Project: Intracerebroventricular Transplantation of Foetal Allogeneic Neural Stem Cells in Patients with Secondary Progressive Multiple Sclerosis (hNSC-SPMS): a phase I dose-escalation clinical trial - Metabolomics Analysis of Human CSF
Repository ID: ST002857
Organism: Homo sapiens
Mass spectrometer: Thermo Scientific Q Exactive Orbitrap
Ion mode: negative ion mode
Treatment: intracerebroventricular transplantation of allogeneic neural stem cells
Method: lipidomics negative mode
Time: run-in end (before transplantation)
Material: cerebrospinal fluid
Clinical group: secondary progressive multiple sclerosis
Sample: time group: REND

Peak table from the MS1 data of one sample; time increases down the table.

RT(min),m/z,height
2.77,433.068,9.3e4
2.78,1061.182,9.8e4
2.78,143.045,8.4e4
2.78,243.060,6.5e4
2.78,209.129,5.7e4
2.80,228.160,6.1e4
2.82,659.027,1.0e5
2.82,157.086,5.3e4
2.83,670.121,1.1e5
2.83,183.113,6.2e4
2.83,168.040,5.6e4
2.86,179.056,1.1e5
2.86,270.252,1.0e5
2.86,312.497,7.8e4
2.87,149.199,6.7e4
2.88,146.965,1.0e5
2.88,208.975,8.6e4
2.90,159.975,6.5e4
2.90,148.818,4.4e4
2.92,1116.212,1.1e5
2.92,407.265,9.3e4
2.92,168.040,7.9e4
2.92,164.817,6.7e4
2.92,159.948,4.8e4
2.94,1115.212,6.2e4
2.94,316.057,5.8e4
2.94,333.139,4.4e4
2.95,822.166,9.8e4
2.95,143.045,6.0e4
2.95,225.124,3.8e4
2.95,227.029,3.1e4
2.96,824.114,6.3e4
2.96,139.086,3.2e4
2.97,533.155,1.0e5
2.97,425.276,7.0e4
2.97,441.253,6.5e4
2.97,201.936,6.3e4
2.97,657.068,4.9e4
2.97,967.444,4.8e4
2.97,614.077,4.4e4
2.97,641.014,6.3e4
2.97,339.327,6.1e4
2.99,202.029,4.6e4
2.99,241.181,3.2e4
2.99,247.044,2.6e4
2.99,571.112,7.8e4
2.99,254.074,4.6e4
2.99,211.145,3.2e4
3.00,771.117,1.1e5
3.00,415.092,9.6e4
3.00,232.924,9.5e4
3.00,453.037,9.5e4
3.00,895.405,8.5e4
3.00,725.126,7.1e4
3.00,1150.274,5.3e4
3.00,433.067,4.9e4
3.00,467.286,4.5e4
3.00,222.048,3.8e4
3.02,522.327,1.1e5
3.02,539.093,1.0e5
3.02,274.972,9.5e4
3.02,1148.274,8.5e4
3.02,479.072,8.1e4
3.02,659.137,8.0e4
3.02,1147.277,6.8e4
3.02,523.331,6.4e4
3.02,414.997,6.3e4
3.02,306.961,6.1e4
3.02,524.332,6.1e4
3.02,699.148,5.8e4
3.02,519.853,5.7e4
3.02,163.061,5.2e4
3.02,703.144,5.0e4
3.02,681.149,4.9e4
3.02,567.089,4.7e4
3.02,164.820,3.6e4
3.02,197.129,3.0e4
3.02,157.086,2.8e4
3.03,389.058,9.4e4
3.03,397.332,6.8e4
3.03,573.109,5.0e4
3.03,404.093,4.5e4
3.03,1267.227,3.6e4
3.03,236.140,3.4e4
3.03,619.060,3.3e4
3.03,505.106,3.1e4
3.04,658.141,9.4e4
3.04,1209.244,5.3e4
3.04,710.164,4.8e4
3.04,773.115,4.8e4
3.04,713.055,4.4e4
3.04,207.087,4.4e4
3.04,563.130,4.1e4
3.04,193.035,3.4e4
3.04,1116.213,3.1e4
3.05,491.998,9.7e4
3.05,717.105,7.6e4
3.05,757.132,5.1e4
3.05,1207.253,5.0e4
3.05,565.016,4.6e4
3.05,753.102,4.0e4
3.05,221.129,3.5e4
3.05,226.144,3.4e4
3.05,243.053,3.2e4
3.05,733.117,3.0e4
3.05,432.123,2.4e4
3.06,737.094,1.1e5
3.06,1344.207,9.5e4
3.06,806.104,8.4e4
3.06,831.083,7.6e4
3.06,286.166,3.3e4
3.07,756.134,5.7e4
3.07,688.114,3.9e4
3.07,211.063,3.1e4
3.07,520.831,2.8e4
3.07,283.166,9.7e4
3.07,297.280,5.0e4
3.07,686.171,4.9e4
3.07,250.156,2.3e4
3.09,510.120,2.3e4
3.10,705.098,2.3e4
3.10,284.170,1.7e4
3.11,411.348,4.3e4
3.11,207.113,3.5e4
3.11,193.098,2.9e4
3.11,224.140,2.7e4
3.11,192.114,2.4e4
3.11,284.162,2.1e4
3.11,715.126,6.2e4
3.11,161.071,1.7e4
3.12,721.128,7.7e4
3.12,728.109,1.4e4
3.13,749.144,6.6e4
3.13,387.061,4.2e4
3.13,210.124,2.0e4
3.13,658.066,1.3e4
3.14,327.094,4.3e4
3.14,223.119,1.6e4
3.14,625.149,7.6e4
3.14,915.600,3.7e4
3.14,661.126,3.6e4
3.14,688.146,3.1e4
3.14,954.123,2.4e4
3.14,898.186,2.3e4
3.14,270.146,1.3e4
3.15,670.175,3.0e4
3.15,834.191,2.5e4
3.15,817.213,2.2e4
3.15,825.113,1.8e4
3.15,887.111,1.7e4
3.15,220.109,1.4e4
3.16,337.311,7.7e4
3.16,657.159,2.5e4
3.16,291.200,1.7e4
3.16,188.082,1.4e4
3.16,125.071,1.3e4
3.16,825.147,7.8e4
3.16,460.077,1.7e4
3.17,824.146,8.7e4
3.17,425.364,6.1e4
3.17,223.376,5.5e4
3.17,761.150,5.4e4
3.17,921.134,2.2e4
3.17,922.133,2.2e4
3.17,955.123,2.0e4
3.17,239.446,1.9e4
3.18,581.069,3.1e4
3.18,234.125,1.6e4
3.18,381.374,1.5e4
3.18,521.101,7.0e4
3.18,953.124,2.4e4
3.18,510.119,1.4e4
3.19,222.683,2.4e4
3.19,875.145,2.3e4
3.19,639.128,2.1e4
3.19,265.156,1.1e4
3.20,790.145,9.7e4
3.20,669.142,2.4e4
3.20,653.144,2.3e4
3.20,213.124,1.2e4
3.21,789.146,1.1e5
3.21,507.085,1.3e4
3.22,325.311,3.3e4
3.22,886.113,3.0e4
3.22,715.052,1.9e4
3.22,981.099,1.5e4
3.22,825.113,1.3e4
3.22,205.098,1.3e4
3.23,654.088,9.9e4
3.23,857.094,9.0e4
3.23,829.173,2.2e4
3.23,689.113,1.4e4
3.23,179.056,5.3e4
3.23,894.206,4.6e4
3.23,867.188,3.7e4
3.23,878.217,3.6e4
3.23,827.174,3.5e4
3.23,877.216,3.4e4
3.23,524.112,1.8e4
3.24,956.155,6.8e4
3.24,439.379,2.5e4
3.24,284.170,1.3e4
3.24,417.323,1.2e4
3.25,929.134,4.6e4
3.25,876.146,2.1e4
3.25,191.082,1.7e4
3.25,241.156,1.5e4
3.25,156.980,1.3e4
3.26,714.055,2.2e4
3.26,135.055,1.0e4
3.26,202.098,1.4e4
3.26,231.143,1.3e4
3.26,977.190,1.2e4
3.26,270.252,1.0e4
3.27,283.029,6.9e4
3.27,243.953,2.0e4
3.27,231.090,1.3e4
3.27,674.129,1.3e4
3.27,163.087,3.6e4
3.27,190.098,2.9e4
3.27,828.175,2.8e4
3.27,166.098,1.7e4
3.27,259.122,1.5e4
3.27,175.087,1.2e4
3.28,219.114,1.6e4
3.28,194.093,1.5e4
3.28,169.086,1.1e4
3.29,331.019,1.7e4
3.29,441.018,1.5e4
3.29,199.108,1.5e4
3.29,581.141,1.1e4
3.29,339.327,9.0e4
3.30,730.179,1.1e5
3.30,194.981,2.9e4
3.30,284.162,1.9e4
3.30,279.172,1.5e4
3.30,285.271,1.4e4
3.31,615.161,2.1e4
3.31,453.395,2.1e4
3.31,656.160,1.4e4
3.31,351.016,1.3e4
3.31,272.151,1.3e4
3.31,226.108,1.1e4
3.31,267.136,1.0e4
3.31,250.145,1.0e4
3.31,202.144,1.0e4
3.31,467.411,9.4e3
3.31,214.189,9.0e3
3.32,208.109,1.9e4
3.32,365.032,1.4e4
3.32,395.069,1.2e4
3.32,196.109,1.2e4
3.32,425.041,1.1e4
3.32,238.156,1.0e4
3.32,142.086,1.0e4
3.32,343.037,1.1e5
3.32,188.010,3.1e4
3.32,330.984,2.8e4
3.32,761.584,2.7e4
3.32,563.130,2.3e4
3.32,767.206,2.2e4
3.32,330.023,1.6e4
3.32,270.146,1.3e4
3.32,510.119,1.1e4
3.33,157.097,5.0e4
3.33,167.090,1.7e4
3.33,361.012,1.5e4
3.33,654.145,1.4e4
3.33,346.001,1.3e4
3.33,244.155,1.3e4
3.33,185.081,1.3e4
3.33,160.097,1.2e4
3.33,152.082,1.2e4
3.33,162.066,1.0e4
3.34,189.007,4.0e4
3.34,159.014,3.3e4
3.34,787.598,1.7e4
3.34,203.059,1.2e4
3.35,353.343,4.0e4
3.35,790.562,2.1e4
3.35,315.006,2.1e4
3.35,534.355,1.9e4
3.35,262.156,1.5e4
3.35,394.982,1.4e4
3.35,218.043,1.2e4
3.35,174.954,1.2e4
3.36,871.165,3.7e4
3.36,174.992,2.6e4
3.36,815.181,2.1e4
3.36,164.071,1.5e4
3.36,285.027,1.4e4
3.36,833.191,3.9e4
3.36,869.166,3.3e4
3.36,898.188,2.8e4
3.36,816.577,2.7e4
3.36,897.191,2.7e4
3.36,840.577,2.6e4
3.36,896.192,2.6e4
3.36,376.988,1.0e4
3.37,269.013,3.7e4
3.37,188.971,3.0e4
3.37,364.989,1.5e4
3.37,195.077,9.8e3
3.38,284.991,2.4e4
3.38,649.553,1.8e4
3.38,304.979,1.5e4
3.38,251.140,1.1e4
3.38,169.086,1.0e4
3.38,148.051,8.2e3
3.38,191.093,8.1e3
3.39,345.034,2.7e4
3.39,222.678,2.0e4
3.39,206.093,1.4e4
3.39,341.208,1.1e4
3.39,243.053,9.9e3
3.39,386.983,9.9e3
3.40,359.015,9.6e4
3.40,329.022,4.9e4
3.40,237.029,2.5e4
3.40,318.994,2.1e4
3.40,202.098,1.0e4
3.40,281.187,9.4e3
3.40,226.120,8.5e3
3.40,344.999,6.2e4
3.40,238.990,3.4e4
3.40,254.998,1.5e4
3.40,321.051,1.2e4
3.40,247.014,9.5e3
3.41,367.358,7.4e4
3.41,237.992,2.9e4
3.41,267.172,1.8e4
3.41,647.131,1.2e4
3.41,192.994,1.2e4
3.41,192.102,1.0e4
3.41,150.988,9.0e3
3.41,425.040,8.9e3
3.41,183.102,8.8e3
3.41,172.993,4.3e4
3.41,533.352,4.2e4
3.41,299.007,3.2e4
3.41,469.030,1.2e4
3.41,525.133,8.3e3
3.42,165.102,1.6e4
3.42,361.990,1.1e4
3.42,187.108,1.0e4
3.42,162.066,1.0e4
3.42,214.189,9.8e3
3.43,663.569,1.4e4
3.43,475.383,1.2e4
3.43,656.160,1.1e4
3.43,142.086,1.0e4
3.43,225.186,8.4e3
3.43,207.088,7.5e3
3.43,818.593,8.2e4
3.43,519.391,7.1e4
3.43,535.408,2.4e4
3.43,804.578,1.7e4
3.43,261.146,1.7e4
3.43,649.108,1.0e4
3.43,239.202,9.8e3
3.43,323.221,9.1e3
3.43,281.151,7.7e3
3.44,240.064,5.0e4
3.44,379.004,1.9e4
3.44,821.568,1.3e4
3.44,240.161,1.0e4
3.44,317.004,9.3e3
3.44,171.077,8.6e3
3.45,334.970,1.5e4
3.45,347.974,1.0e4
3.45,222.977,5.4e4
3.45,381.374,3.1e4
3.45,254.949,1.6e4
3.45,253.156,1.5e4
3.45,844.608,1.5e4
3.45,647.108,1.3e4
3.45,146.081,1.2e4
3.45,218.999,1.1e4
3.45,199.046,1.1e4
3.45,126.055,9.5e3
3.45,674.099,9.2e3
3.45,868.609,7.7e3
3.46,360.977,1.8e4
3.46,594.376,1.6e4
3.46,471.300,1.0e4
3.46,152.936,8.7e3
3.46,145.086,8.3e3
3.46,238.145,8.0e3
3.47,189.984,2.4e4
3.47,203.990,1.5e4
3.47,320.955,1.2e4
3.47,425.277,1.1e4
3.47,282.252,7.3e3
3.48,272.151,1.5e4
3.48,182.093,1.0e4
3.48,202.144,9.1e3
3.48,250.145,8.7e3
3.48,376.185,8.3e3
3.48,224.974,7.6e3
3.48,237.124,1.3e4
